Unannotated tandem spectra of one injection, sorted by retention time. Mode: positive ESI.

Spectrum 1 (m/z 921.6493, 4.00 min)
#ProductMz | rel. int.
906.770 | 34
905.547 | 34
904.832 | 42
903.743 | 30
903.082 | 100
890.256 | 48
886.629 | 63
855.653 | 28
847.780 | 30
839.035 | 32
837.575 | 57
830.411 | 28
804.324 | 29
791.607 | 30
786.565 | 37
751.614 | 55
733.614 | 31
713.539 | 42
639.453 | 42
574.514 | 28
535.513 | 29
403.244 | 38

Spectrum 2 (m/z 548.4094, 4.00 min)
#ProductMz | rel. int.
377.261 | 26
376.258 | 12
173.164 | 26
172.152 | 71
171.149 | 100

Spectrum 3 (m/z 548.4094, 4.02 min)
#ProductMz | rel. int.
531.303 | 5
377.238 | 27
376.256 | 19
173.122 | 72
172.127 | 78
171.105 | 100

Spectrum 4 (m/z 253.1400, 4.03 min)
#ProductMz | rel. int.
236.098 | 7
235.150 | 100
221.223 | 9
217.205 | 15
211.090 | 6
207.199 | 5
197.232 | 7
195.115 | 22
193.136 | 11
183.094 | 14
179.064 | 12
175.176 | 5
165.162 | 6
140.171 | 5
123.093 | 15
113.038 | 5

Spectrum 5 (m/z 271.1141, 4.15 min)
#ProductMz | rel. int.
254.245 | 24
253.109 | 100
239.284 | 11
235.191 | 24
225.174 | 32
211.071 | 21
198.157 | 6
197.035 | 89
195.157 | 8
183.150 | 28
181.175 | 17
172.015 | 7
171.089 | 7
158.171 | 10
155.166 | 9
140.181 | 24
139.102 | 30
138.105 | 10
136.990 | 27
125.068 | 11
123.100 | 13
113.129 | 20

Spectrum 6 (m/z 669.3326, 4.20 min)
#ProductMz | rel. int.
652.247 | 100
340.106 | 21
295.275 | 62
277.344 | 4

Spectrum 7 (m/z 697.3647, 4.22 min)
#ProductMz | rel. int.
680.289 | 100
678.845 | 7
340.069 | 33
323.376 | 95
305.377 | 23

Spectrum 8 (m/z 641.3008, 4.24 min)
#ProductMz | rel. int.
624.233 | 100
622.699 | 8
339.936 | 12
267.276 | 40

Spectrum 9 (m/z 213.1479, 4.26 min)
#ProductMz | rel. int.
196.228 | 14
195.148 | 100
185.203 | 21
181.217 | 5
167.189 | 15
155.167 | 15
153.127 | 23
149.171 | 7
138.132 | 95

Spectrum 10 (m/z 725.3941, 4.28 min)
#ProductMz | rel. int.
708.437 | 100
707.209 | 14
351.396 | 100
339.946 | 28

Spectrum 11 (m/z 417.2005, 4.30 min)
#ProductMz | rel. int.
409.321 | 5
408.372 | 19
401.805 | 5
400.275 | 100
399.300 | 57
387.113 | 5
385.235 | 6
373.958 | 6
373.314 | 7
371.049 | 7
361.287 | 13
359.445 | 5
329.225 | 14
318.186 | 4
285.170 | 7
276.345 | 5
211.040 | 6
202.046 | 10
173.132 | 5

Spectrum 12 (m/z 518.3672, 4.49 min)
#ProductMz | rel. int.
143.162 | 12
143.117 | 100
142.158 | 30

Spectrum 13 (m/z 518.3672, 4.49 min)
#ProductMz | rel. int.
509.888 | 7
501.273 | 10
143.046 | 100
142.113 | 17

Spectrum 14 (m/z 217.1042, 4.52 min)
#ProductMz | rel. int.
200.143 | 6
199.065 | 100
189.209 | 12
187.234 | 23
175.162 | 5
173.085 | 99
156.070 | 35
155.050 | 83
138.088 | 30
129.073 | 6
113.092 | 25
111.078 | 14
98.087 | 52
83.024 | 28

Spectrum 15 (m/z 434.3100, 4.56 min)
#ProductMz | rel. int.
425.673 | 28
417.324 | 35
416.364 | 40
415.719 | 7
404.128 | 8
402.739 | 5
399.206 | 8
389.188 | 15
388.086 | 5
381.734 | 18
376.287 | 100
371.270 | 9
337.764 | 20
335.252 | 4
315.669 | 13
293.811 | 8

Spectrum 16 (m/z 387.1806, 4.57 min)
#ProductMz | rel. int.
331.129 | 10
255.119 | 11
195.099 | 5
183.062 | 8
181.083 | 4
175.015 | 4
105.069 | 100

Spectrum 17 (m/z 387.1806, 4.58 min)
#ProductMz | rel. int.
369.198 | 12
331.168 | 57
327.273 | 6
313.187 | 17
281.107 | 40
265.150 | 10
263.083 | 13
255.166 | 29
233.117 | 6
197.241 | 4
195.125 | 14
183.049 | 11
181.108 | 7
171.196 | 14
145.067 | 4
137.040 | 5
127.016 | 16
119.070 | 6
105.090 | 100
97.049 | 5

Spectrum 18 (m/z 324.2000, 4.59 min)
#ProductMz | rel. int.
307.178 | 30
306.268 | 57
293.206 | 7
292.203 | 8
289.186 | 26
279.247 | 8
267.162 | 8
265.179 | 9
264.332 | 10
255.138 | 100
252.170 | 7
240.140 | 14
239.204 | 7
222.156 | 7
211.105 | 29
209.081 | 10
193.074 | 12
183.019 | 6
165.183 | 10
152.059 | 13
140.180 | 16
138.183 | 7

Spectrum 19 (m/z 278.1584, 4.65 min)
#ProductMz | rel. int.
261.089 | 27
260.159 | 83
250.163 | 4
246.131 | 5
242.909 | 51
222.145 | 15
221.159 | 16
220.045 | 5
218.113 | 7
215.109 | 100
204.065 | 17
201.153 | 6
192.225 | 9
181.154 | 8
169.207 | 5
165.186 | 5
143.115 | 7
137.047 | 5
125.163 | 15
123.146 | 4
115.101 | 15
101.135 | 4

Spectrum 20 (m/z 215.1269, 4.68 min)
#ProductMz | rel. int.
198.125 | 7
197.210 | 24
187.139 | 8
181.089 | 19
179.198 | 5
157.136 | 13
156.148 | 8
155.112 | 14
141.103 | 4
138.069 | 6
136.994 | 7
123.071 | 45
101.061 | 6
99.094 | 11
97.086 | 100
95.081 | 11

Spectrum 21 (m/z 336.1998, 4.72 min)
#ProductMz | rel. int.
319.244 | 64
318.235 | 100
301.205 | 22
291.278 | 15
279.247 | 4
278.214 | 9
261.138 | 9
252.271 | 10
243.040 | 5
201.183 | 11
169.159 | 7
141.142 | 9
123.042 | 29
115.078 | 24
101.100 | 6

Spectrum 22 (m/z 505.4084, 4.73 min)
#ProductMz | rel. int.
488.240 | 9
476.225 | 13
475.226 | 23
462.247 | 5
433.066 | 8
376.287 | 100
130.131 | 95

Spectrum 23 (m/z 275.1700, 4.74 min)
#ProductMz | rel. int.
275.172 | 100
258.134 | 32
257.181 | 25
247.210 | 5
240.201 | 5
239.227 | 3
233.141 | 5
231.199 | 1
229.273 | 3
219.100 | 27
217.155 | 4
215.272 | 3
189.171 | 2
173.137 | 2
169.138 | 2
153.046 | 5
149.108 | 4
137.095 | 1
58.974 | 18

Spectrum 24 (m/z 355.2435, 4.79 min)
#ProductMz | rel. int.
355.241 | 11
337.169 | 5
309.207 | 5
285.110 | 80
277.143 | 15
241.149 | 100
195.085 | 57
165.091 | 7

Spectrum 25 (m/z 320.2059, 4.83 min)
#ProductMz | rel. int.
303.154 | 100
302.167 | 40
285.116 | 52
267.154 | 6
245.197 | 15
237.265 | 5
235.199 | 9
227.131 | 9
195.085 | 5
185.141 | 25
169.102 | 4
167.194 | 7
157.141 | 4
139.069 | 11
127.065 | 9
125.075 | 5
123.097 | 9
113.069 | 22
99.119 | 8

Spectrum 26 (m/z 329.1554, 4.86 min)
#ProductMz | rel. int.
312.179 | 7
311.217 | 25
269.179 | 13
255.186 | 100
253.078 | 18
250.997 | 12
239.203 | 8
237.195 | 7
211.196 | 4
197.105 | 37
195.092 | 20
183.062 | 28
181.099 | 16
138.126 | 6
137.065 | 35
122.978 | 19

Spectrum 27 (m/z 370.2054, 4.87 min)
#ProductMz | rel. int.
370.201 | 5
353.191 | 100
352.416 | 9
265.114 | 21
221.116 | 6
177.096 | 20
133.052 | 11
89.054 | 6

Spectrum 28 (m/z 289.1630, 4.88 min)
#ProductMz | rel. int.
272.204 | 44
271.160 | 100
261.302 | 14
254.081 | 6
253.219 | 11
247.221 | 11
243.193 | 19
233.162 | 14
231.260 | 12
229.195 | 9
217.243 | 5
215.096 | 4
205.067 | 5
185.177 | 6
184.171 | 13
169.142 | 5
167.132 | 10
161.125 | 6
149.125 | 13
140.085 | 4
135.146 | 5

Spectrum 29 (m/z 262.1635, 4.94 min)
#ProductMz | rel. int.
244.166 | 18
244.141 | 17
244.131 | 14
230.117 | 100
217.174 | 11
217.117 | 23
216.146 | 25
204.100 | 48
202.121 | 61
188.106 | 21
176.184 | 11
163.074 | 17
149.059 | 69
148.074 | 15
134.953 | 12
129.090 | 16
129.011 | 13
123.081 | 16
122.010 | 11
116.884 | 13
103.943 | 14
97.949 | 12

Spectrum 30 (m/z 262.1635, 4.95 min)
#ProductMz | rel. int.
245.099 | 100
244.076 | 47
235.236 | 6
234.268 | 8
230.094 | 10
227.089 | 62
217.129 | 56
206.163 | 5
204.189 | 6
202.190 | 6
187.161 | 6
185.152 | 14
149.114 | 16
140.080 | 5
139.136 | 13
137.090 | 8
127.115 | 14
113.120 | 15
111.069 | 15
101.114 | 5
97.061 | 14
95.133 | 19

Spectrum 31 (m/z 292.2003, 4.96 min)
#ProductMz | rel. int.
275.141 | 100
274.156 | 67
257.167 | 12
256.167 | 5
247.140 | 13
246.224 | 5
235.173 | 5
234.179 | 7
232.248 | 10
229.130 | 11
222.190 | 12
221.227 | 14
219.132 | 9
218.160 | 10
215.221 | 5
210.075 | 30
209.139 | 84
187.209 | 6
169.164 | 15
131.146 | 17
115.110 | 9
113.115 | 6

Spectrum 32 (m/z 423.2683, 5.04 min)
#ProductMz | rel. int.
378.264 | 100
377.261 | 22

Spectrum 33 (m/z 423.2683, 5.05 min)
#ProductMz | rel. int.
405.299 | 9
378.290 | 100
377.312 | 22

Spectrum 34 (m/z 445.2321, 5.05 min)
#ProductMz | rel. int.
445.239 | 100
385.254 | 8
371.203 | 31
313.161 | 27
311.182 | 9
297.166 | 6
255.156 | 3
255.119 | 9
253.140 | 39
239.124 | 15
237.145 | 11
197.114 | 5
197.078 | 4
195.098 | 36
193.119 | 2
183.062 | 14
181.083 | 28
151.072 | 3
140.080 | 2
139.072 | 6
137.057 | 9
123.041 | 7

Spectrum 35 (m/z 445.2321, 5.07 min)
#ProductMz | rel. int.
429.163 | 8
428.289 | 7
427.351 | 21
415.154 | 13
385.225 | 29
371.186 | 100
327.251 | 8
313.132 | 58
311.205 | 24
297.203 | 8
295.249 | 6
255.113 | 19
253.111 | 64
239.156 | 16
237.130 | 15
197.148 | 8
195.087 | 68
183.035 | 11
181.154 | 31
139.138 | 6
137.021 | 16
123.062 | 7

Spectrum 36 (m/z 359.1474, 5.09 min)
#ProductMz | rel. int.
303.188 | 57
302.185 | 100
91.054 | 56

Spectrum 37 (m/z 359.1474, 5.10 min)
#ProductMz | rel. int.
341.165 | 43
303.203 | 89
302.203 | 96
271.182 | 7
267.103 | 49
251.081 | 100
249.071 | 35
231.105 | 8
219.130 | 8
145.034 | 20
127.037 | 29
123.103 | 4
109.092 | 4
105.130 | 7
97.041 | 11
91.093 | 27

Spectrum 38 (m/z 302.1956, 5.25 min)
#ProductMz | rel. int.
302.197 | 100
285.160 | 16
284.164 | 5
275.188 | 91
267.268 | 7
228.187 | 5
218.095 | 6

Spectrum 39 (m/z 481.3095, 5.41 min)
#ProductMz | rel. int.
473.249 | 5
464.260 | 100
463.229 | 63
451.328 | 5
449.342 | 6
446.351 | 5
435.367 | 6
423.260 | 55
421.297 | 13
407.171 | 8
405.261 | 94
393.360 | 7
387.145 | 62
371.382 | 9
369.090 | 48
353.342 | 8
237.043 | 5
215.138 | 10
181.193 | 6
157.144 | 22
141.153 | 7
123.024 | 14

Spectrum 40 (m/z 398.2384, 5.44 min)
#ProductMz | rel. int.
381.250 | 40
380.154 | 100
366.195 | 13
363.259 | 23
362.325 | 10
353.358 | 14
352.310 | 16
351.306 | 21
338.312 | 13
335.185 | 13
297.135 | 22

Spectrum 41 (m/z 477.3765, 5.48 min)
#ProductMz | rel. int.
460.338 | 6
459.309 | 14
419.266 | 5
403.231 | 8
378.247 | 5
377.232 | 13
376.293 | 20
271.126 | 5
269.206 | 4
209.105 | 5
102.120 | 100

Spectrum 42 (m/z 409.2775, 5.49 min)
#ProductMz | rel. int.
394.335 | 5
392.305 | 100
391.370 | 43
377.398 | 7
363.269 | 5
351.273 | 11
349.343 | 12
339.292 | 4
333.292 | 7
309.317 | 10
308.242 | 4
307.273 | 5
293.244 | 20
292.275 | 8
277.192 | 5
123.160 | 6

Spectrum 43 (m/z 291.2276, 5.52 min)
#ProductMz | rel. int.
274.162 | 7
273.183 | 28
255.161 | 4
235.150 | 6
221.115 | 100
209.137 | 6

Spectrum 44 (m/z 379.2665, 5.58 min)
#ProductMz | rel. int.
379.267 | 100
335.215 | 92
298.850 | 14
296.158 | 37
249.133 | 16
233.152 | 22
221.144 | 13
221.127 | 12
144.891 | 15
131.894 | 16

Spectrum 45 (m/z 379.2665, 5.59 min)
#ProductMz | rel. int.
363.283 | 36
362.277 | 100
348.302 | 10
345.196 | 10
344.164 | 7
335.280 | 55
334.299 | 10
320.263 | 8
317.202 | 5
304.279 | 5
296.211 | 13
294.335 | 7
279.314 | 9
278.301 | 7
274.208 | 5
250.168 | 5
212.230 | 7
210.251 | 5
141.120 | 6
140.182 | 7
123.138 | 28
113.090 | 5

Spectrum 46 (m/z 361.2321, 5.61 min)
#ProductMz | rel. int.
344.226 | 23
343.209 | 100
329.254 | 16
326.135 | 8
325.192 | 7
319.261 | 7
315.201 | 8
305.225 | 9
304.211 | 10
303.291 | 6
301.206 | 10
291.148 | 13
287.134 | 9
271.284 | 6
269.142 | 18
260.242 | 12
255.228 | 9
253.143 | 21
252.117 | 11
251.106 | 9
129.023 | 6
127.029 | 6

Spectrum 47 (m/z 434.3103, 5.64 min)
#ProductMz | rel. int.
425.676 | 5
417.263 | 24
416.397 | 35
399.326 | 13
389.179 | 35
388.243 | 15
381.145 | 5
377.113 | 7
376.253 | 100
371.295 | 9
353.301 | 8
335.848 | 6
320.250 | 4
319.379 | 4
183.085 | 6
169.153 | 5
123.121 | 7
113.012 | 5

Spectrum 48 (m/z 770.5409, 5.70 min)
#ProductMz | rel. int.
754.513 | 34
753.612 | 100
752.585 | 100
741.454 | 37
740.626 | 43
739.523 | 23
738.548 | 32
735.604 | 16
726.485 | 19
725.415 | 25
717.693 | 31
711.762 | 16
710.546 | 30
694.557 | 19
656.513 | 17
629.700 | 40
587.162 | 15
395.284 | 95
394.367 | 82
379.271 | 17
378.156 | 17
322.280 | 15

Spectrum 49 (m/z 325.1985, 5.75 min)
#ProductMz | rel. int.
308.220 | 9
307.159 | 100
293.197 | 13
289.214 | 12
279.189 | 22
267.120 | 22
265.131 | 13
251.133 | 8
237.155 | 7
225.178 | 7
209.058 | 7
193.076 | 8
183.082 | 5
181.092 | 5
179.120 | 8
171.170 | 5
167.127 | 6
139.107 | 5
137.082 | 12
127.052 | 5
123.091 | 15
109.116 | 6

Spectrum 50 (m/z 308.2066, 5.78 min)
#ProductMz | rel. int.
292.215 | 6
291.184 | 100
277.142 | 29
273.209 | 14
263.249 | 12
253.151 | 51
251.181 | 22
249.212 | 14
239.135 | 4
235.126 | 5
233.234 | 4
225.228 | 6
221.093 | 32
208.112 | 8
207.255 | 9
195.140 | 12
193.145 | 7
181.194 | 5
151.149 | 4
137.155 | 5
123.071 | 11
115.084 | 5

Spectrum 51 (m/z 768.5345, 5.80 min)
#ProductMz | rel. int.
751.610 | 33
750.907 | 10
733.565 | 5
595.420 | 4
393.320 | 100
392.363 | 45
376.417 | 23

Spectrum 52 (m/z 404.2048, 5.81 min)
#ProductMz | rel. int.
387.215 | 100
386.463 | 16
369.262 | 5
359.149 | 60
341.218 | 10

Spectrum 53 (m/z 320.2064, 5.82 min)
#ProductMz | rel. int.
303.174 | 100
302.204 | 47
285.168 | 25
267.241 | 9
257.198 | 5
249.191 | 5
245.109 | 24
227.178 | 17
207.130 | 5
195.047 | 12
185.101 | 13
167.120 | 5
157.148 | 10
143.072 | 6
141.031 | 7
139.140 | 7
127.080 | 12
125.122 | 9
123.146 | 13
115.106 | 8
113.155 | 10
99.087 | 11

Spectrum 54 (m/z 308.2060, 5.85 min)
#ProductMz | rel. int.
291.171 | 26
290.201 | 50
273.177 | 7
272.291 | 4
250.274 | 7
225.185 | 10
224.067 | 53
208.220 | 4
207.130 | 100

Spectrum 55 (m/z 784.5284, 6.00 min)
#ProductMz | rel. int.
671.264 | 5
531.890 | 5
485.042 | 6
474.527 | 5
410.175 | 6
409.304 | 100
393.310 | 17
336.110 | 5
321.928 | 6
319.360 | 6
258.733 | 5
210.102 | 6
207.997 | 15
199.132 | 22
184.072 | 7
133.085 | 12
126.922 | 5

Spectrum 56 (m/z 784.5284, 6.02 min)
#ProductMz | rel. int.
768.517 | 4
767.576 | 46
766.630 | 21
755.151 | 29
754.344 | 8
749.526 | 10
748.458 | 5
723.880 | 8
656.494 | 14
630.680 | 4
599.769 | 4
409.264 | 100
398.034 | 9
393.302 | 36
392.293 | 5

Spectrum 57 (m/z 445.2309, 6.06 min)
#ProductMz | rel. int.
436.887 | 9
429.171 | 24
428.296 | 28
427.342 | 49
415.304 | 16
387.264 | 15
385.333 | 100
375.326 | 9
371.270 | 77
369.215 | 9
329.193 | 28
327.204 | 10
313.223 | 78
295.255 | 10
269.201 | 11
255.135 | 49
253.226 | 12
239.225 | 15
197.112 | 11
195.085 | 17
181.199 | 9
137.030 | 9

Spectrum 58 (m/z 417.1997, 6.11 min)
#ProductMz | rel. int.
400.231 | 31
399.218 | 100
387.304 | 19
385.211 | 9
382.262 | 13
375.303 | 7
373.258 | 10
372.327 | 18
371.427 | 14
359.212 | 6
358.235 | 8
357.270 | 11
354.241 | 13
353.366 | 6
347.276 | 6
343.213 | 11
329.207 | 8
313.209 | 6
311.299 | 6
269.254 | 7
265.063 | 7
119.107 | 8

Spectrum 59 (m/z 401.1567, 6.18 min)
#ProductMz | rel. int.
383.185 | 97
329.164 | 41
311.162 | 10
265.106 | 100
201.126 | 41
129.067 | 4
119.085 | 6

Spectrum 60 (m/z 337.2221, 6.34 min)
#ProductMz | rel. int.
320.199 | 79
319.236 | 100
309.221 | 6
301.308 | 7
295.183 | 5
292.253 | 7
291.107 | 7
279.193 | 14
277.194 | 7
267.120 | 5
263.213 | 5
253.189 | 8
235.168 | 6
221.234 | 5
179.148 | 5
123.123 | 4

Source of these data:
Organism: Homo sapiens
MS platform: LTQ Orbitrap Velos
Study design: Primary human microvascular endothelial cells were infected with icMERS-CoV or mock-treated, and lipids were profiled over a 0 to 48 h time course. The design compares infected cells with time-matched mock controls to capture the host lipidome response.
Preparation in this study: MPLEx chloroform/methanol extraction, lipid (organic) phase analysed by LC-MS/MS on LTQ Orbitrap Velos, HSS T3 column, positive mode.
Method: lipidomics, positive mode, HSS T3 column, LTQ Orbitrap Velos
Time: 36 h
Material: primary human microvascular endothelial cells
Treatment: icMERS-CoV infection
Extract: MPLEx chloroform phase (lipids)
Data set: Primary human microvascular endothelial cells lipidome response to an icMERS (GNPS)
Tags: omics, lipidomics, MERS-CoV
MassIVE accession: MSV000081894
